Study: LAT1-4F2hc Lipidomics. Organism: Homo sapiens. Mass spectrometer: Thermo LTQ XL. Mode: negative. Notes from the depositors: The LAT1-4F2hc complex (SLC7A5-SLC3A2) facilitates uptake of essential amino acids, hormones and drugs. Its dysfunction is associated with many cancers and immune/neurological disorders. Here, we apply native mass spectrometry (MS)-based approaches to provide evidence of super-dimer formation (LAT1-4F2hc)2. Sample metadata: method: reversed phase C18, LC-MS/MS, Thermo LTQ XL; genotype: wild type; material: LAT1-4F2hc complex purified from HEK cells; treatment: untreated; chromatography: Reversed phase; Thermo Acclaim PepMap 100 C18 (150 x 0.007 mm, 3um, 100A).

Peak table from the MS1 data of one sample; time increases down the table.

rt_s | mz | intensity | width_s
1398 | 864.655 | 3.1e4 | 35
1398 | 646.610 | 2.5e4 | 35
1398 | 984.504 | 1.6e4 | 53
1398 | 444.670 | 8.2e3 | 359
1407 | 866.582 | 4.6e4 | 35
1407 | 942.709 | 4.3e4 | 35
1407 | 745.625 | 1.9e4 | 44
1407 | 934.570 | 1.3e4 | 53
1416 | 984.681 | 4.0e4 | 26
1416 | 1160.711 | 1.4e4 | 44
1424 | 878.618 | 4.2e4 | 35
1424 | 900.533 | 3.9e4 | 35
1424 | 1004.562 | 1.2e4 | 53
1424 | 802.594 | 9.2e3 | 52
1442 | 685.604 | 5.1e4 | 53
1442 | 885.478 | 3.0e4 | 605
1451 | 795.543 | 1.3e4 | 220
1451 | 796.540 | 1.0e4 | 44
1451 | 803.557 | 9.5e3 | 188
1451 | 414.801 | 6.4e3 | 53
1460 | 875.450 | 1.4e4 | 302
1460 | 858.615 | 1.3e4 | 80
1460 | 810.520 | 1.2e4 | 115
1469 | 605.155 | 2.0e4 | 665
1469 | 1203.555 | 1.4e4 | 682
1469 | 806.576 | 1.3e4 | 134
1469 | 777.542 | 1.3e4 | 311
1495 | 641.522 | 4.7e4 | 35
1495 | 801.206 | 1.4e4 | 630
1504 | 970.740 | 3.1e4 | 44
1504 | 710.616 | 3.0e4 | 35
1504 | 424.829 | 6.4e3 | 268
1513 | 1187.966 | 9.2e3 | 143
1522 | 934.696 | 2.7e4 | 35
1522 | 894.612 | 1.3e4 | 44
1531 | 1346.557 | 1.1e4 | 162
1540 | 1325.496 | 9.8e3 | 81
1540 | 1129.897 | 8.7e3 | 116
1557 | 1009.739 | 3.9e4 | 36
1557 | 1167.588 | 1.0e4 | 72
